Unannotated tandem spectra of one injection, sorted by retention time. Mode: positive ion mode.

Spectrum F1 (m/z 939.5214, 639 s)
BIG PEAKS (>30%): 226.953
MID-SIZE PEAKS (5-30%): 200.952,242.929,294.946,326.904,345.029,430.919,467.323,498.910,502.115,508.135,566.876,604.493,634.863,732.811,809.525,859.413,937.580

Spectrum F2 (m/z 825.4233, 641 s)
BIG PEAKS (>30%): 789.512,823.551
MID-SIZE PEAKS (5-30%): 226.957,313.274,363.199,498.309,533.263,562.362,566.924,568.327,695.473,760.847,788.169,790.519,791.512,821.535,822.539,822.626

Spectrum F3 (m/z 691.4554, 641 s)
BIG PEAKS (>30%): 95.089,187.071,207.062,215.083,223.099,226.950,233.080,251.091,269.099,271.103,349.210,447.307,519.285,571.382,572.381,608.378,629.466,689.507

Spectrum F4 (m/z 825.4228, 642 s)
BIG PEAKS (>30%): 789.506,790.517,821.537,822.538,823.558
MID-SIZE PEAKS (5-30%): 153.092,158.962,226.949,243.084,270.071,276.208,362.924,468.932,477.247,533.270,556.323,710.334,791.522

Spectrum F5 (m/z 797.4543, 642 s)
BIG PEAKS (>30%): 519.290
MID-SIZE PEAKS (5-30%): 143.090,145.052,158.968,185.049,226.953,227.951,289.137,320.866,335.252,335.285,456.840,521.298,566.891,733.510,793.523,794.542,795.535

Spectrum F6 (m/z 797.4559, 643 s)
BIG PEAKS (>30%): 226.949,335.254,519.293,520.294,794.546
MID-SIZE PEAKS (5-30%): 119.082,175.019,183.129,184.895,270.994,317.070,336.926,379.378,437.817,497.312,644.259,793.533,795.545

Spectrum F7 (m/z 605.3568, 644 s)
BIG PEAKS (>30%): 200.952,207.100,226.083,275.137,313.274,336.832,336.937,371.172,403.213,405.999,472.927,489.654,539.260,585.522,587.457,602.510,603.406,603.545

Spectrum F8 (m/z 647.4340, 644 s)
BIG PEAKS (>30%): 104.127,158.964,219.142,232.914,239.236,311.254,319.246,373.176,378.894,421.186,434.272,444.999,576.392,581.390,611.410,613.961,645.483,647.433

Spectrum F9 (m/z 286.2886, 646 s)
BIG PEAKS (>30%): 97.102,117.936,210.882,216.927,219.101,220.940,221.991,233.200,257.248,266.288,269.300,271.283,284.294

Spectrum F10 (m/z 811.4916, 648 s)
BIG PEAKS (>30%): 301.091,317.089,373.109,374.120,377.266,383.169,385.184,429.175,443.189,497.307,498.312,569.329,570.326,583.350,639.404,669.418,793.540,809.536

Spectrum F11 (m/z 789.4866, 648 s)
BIG PEAKS (>30%): 149.059,158.964,226.951,242.922,279.086,297.094,354.274,430.792,497.304,498.923,608.873,617.401,721.479,723.480,729.535,730.524,786.078,786.594

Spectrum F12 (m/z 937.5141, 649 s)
BIG PEAKS (>30%): 226.952,659.361,660.359,681.347,775.535
MID-SIZE PEAKS (5-30%): 313.271,336.257,347.089,406.147,494.566,497.307,498.905,519.300,522.594,661.374,680.010,682.351,776.542

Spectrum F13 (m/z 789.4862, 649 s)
BIG PEAKS (>30%): 158.968,207.105,226.952,235.095,279.085,494.569,505.274,677.417,679.446,721.511,729.529,786.520,786.592
MID-SIZE PEAKS (5-30%): 297.104,430.920,497.304,785.559,787.495

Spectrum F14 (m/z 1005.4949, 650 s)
BIG PEAKS (>30%): 937.585,938.586,939.592
MID-SIZE PEAKS (5-30%): 158.964,226.955,362.924,453.217,494.562,495.577,522.597,523.607,659.374,660.346,660.379,681.337,937.342,940.591,959.572

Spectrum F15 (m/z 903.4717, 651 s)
BIG PEAKS (>30%): 835.552,836.557
MID-SIZE PEAKS (5-30%): 226.951,294.933,498.896,619.303,738.480,837.563,838.556,839.578,857.537,858.540,900.496,900.579,901.606
SMALL PEAKS (<5%): 492.304,899.567

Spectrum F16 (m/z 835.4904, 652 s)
BIG PEAKS (>30%): 226.952,523.290,579.315,580.320
MID-SIZE PEAKS (5-30%): 158.966,195.139,227.948,430.907,494.575,497.312,524.298,566.886,702.860,737.484,738.481,766.473,789.497,833.582

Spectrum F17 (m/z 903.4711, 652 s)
BIG PEAKS (>30%): 835.553,836.556
MID-SIZE PEAKS (5-30%): 158.965,226.951,294.941,430.909,579.311,619.294,770.860,837.562,857.524,858.541
SMALL PEAKS (<5%): 555.313,703.873,859.558

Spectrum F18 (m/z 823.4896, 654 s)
BIG PEAKS (>30%): 226.950,325.221,345.353,467.464,497.372,508.403,534.276,567.311,568.305,695.037,720.061,736.439,789.507,811.284,819.888,820.481,820.561,821.535

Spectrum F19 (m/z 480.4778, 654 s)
BIG PEAKS (>30%): 178.144,207.099,228.233,228.275,247.240,255.095,256.266,257.267,268.305,270.316,301.865,371.164,441.293,442.297,459.731,477.538
MID-SIZE PEAKS (5-30%): 140.064,242.274

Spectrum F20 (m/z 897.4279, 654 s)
BIG PEAKS (>30%): 226.951,270.987,271.982,286.979,387.034,583.255,655.273,725.362,767.351,835.544,880.486
MID-SIZE PEAKS (5-30%): 216.924,333.186,471.117,571.181,625.264,669.299,879.465

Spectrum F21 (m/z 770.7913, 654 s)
BIG PEAKS (>30%): 226.953,362.925,430.913,498.903,634.868
MID-SIZE PEAKS (5-30%): 152.116,159.975,227.957,239.239,291.297,313.279,403.881,494.559,566.886,586.429,656.443,767.524,768.530

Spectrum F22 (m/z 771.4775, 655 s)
BIG PEAKS (>30%): 158.965,226.951,313.275,430.913,498.901
MID-SIZE PEAKS (5-30%): 139.077,155.106,230.156,294.942,314.279,362.925,432.011,467.378,468.389,549.371,634.878,767.511,769.540

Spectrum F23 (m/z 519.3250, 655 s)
BIG PEAKS (>30%): 242.287,270.316,516.362,516.511,517.353,517.431
MID-SIZE PEAKS (5-30%): 155.974,159.874,228.907,237.182,263.125,268.301,349.203,407.241,435.264,465.311,495.869,507.215

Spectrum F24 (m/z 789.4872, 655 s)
BIG PEAKS (>30%): 226.950,242.925,346.158,362.932,505.278,617.407,618.407,677.431,713.543,729.524,730.540,786.512,787.514
MID-SIZE PEAKS (5-30%): 235.092,261.083,430.910,731.528,786.587

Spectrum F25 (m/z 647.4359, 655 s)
BIG PEAKS (>30%): 153.050,293.168,302.138,307.195,328.156,333.175,363.206,372.154,394.198,433.331,443.200,443.229,460.841,467.524,582.479,611.414,645.419,645.485

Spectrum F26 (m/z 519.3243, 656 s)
BIG PEAKS (>30%): 226.952,243.938,270.320,275.250,351.258,365.889,371.782,385.183,455.806,480.499,493.555,508.484,512.004,513.040,516.351,517.357,517.374,517.513

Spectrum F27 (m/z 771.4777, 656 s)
BIG PEAKS (>30%): 226.951,430.915,498.905
MID-SIZE PEAKS (5-30%): 135.118,158.963,251.176,273.052,313.274,334.164,341.265,353.268,354.166,605.407,634.872,701.389,704.424,753.554,769.529

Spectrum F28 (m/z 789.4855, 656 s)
BIG PEAKS (>30%): 207.100,226.951,261.081,279.088,280.088,297.099,300.159,301.163,313.274,497.315,521.316,535.291,617.398,651.852,729.529,786.522,787.517,787.592

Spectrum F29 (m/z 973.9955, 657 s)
BIG PEAKS (>30%): 226.949,494.565,495.566
MID-SIZE PEAKS (5-30%): 362.926,430.913,496.574,498.909,522.594,566.888,634.881,770.844,835.559,836.568,838.836,970.661
SMALL PEAKS (<5%): 294.932,348.883,703.855

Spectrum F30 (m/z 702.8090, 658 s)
BIG PEAKS (>30%): 226.955,430.916,477.274,566.888,700.475
MID-SIZE PEAKS (5-30%): 158.965,274.143,294.940,320.152,362.929,431.915,478.281,494.563,499.906,505.309,640.452,669.470,669.968

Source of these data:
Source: Cyanobacteria
Instrument: maXis
Preparation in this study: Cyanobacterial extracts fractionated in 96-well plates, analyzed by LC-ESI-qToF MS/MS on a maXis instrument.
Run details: method: LC-ESI-qToF MS/MS, maXis
Project: Cyanobacteria
Accession: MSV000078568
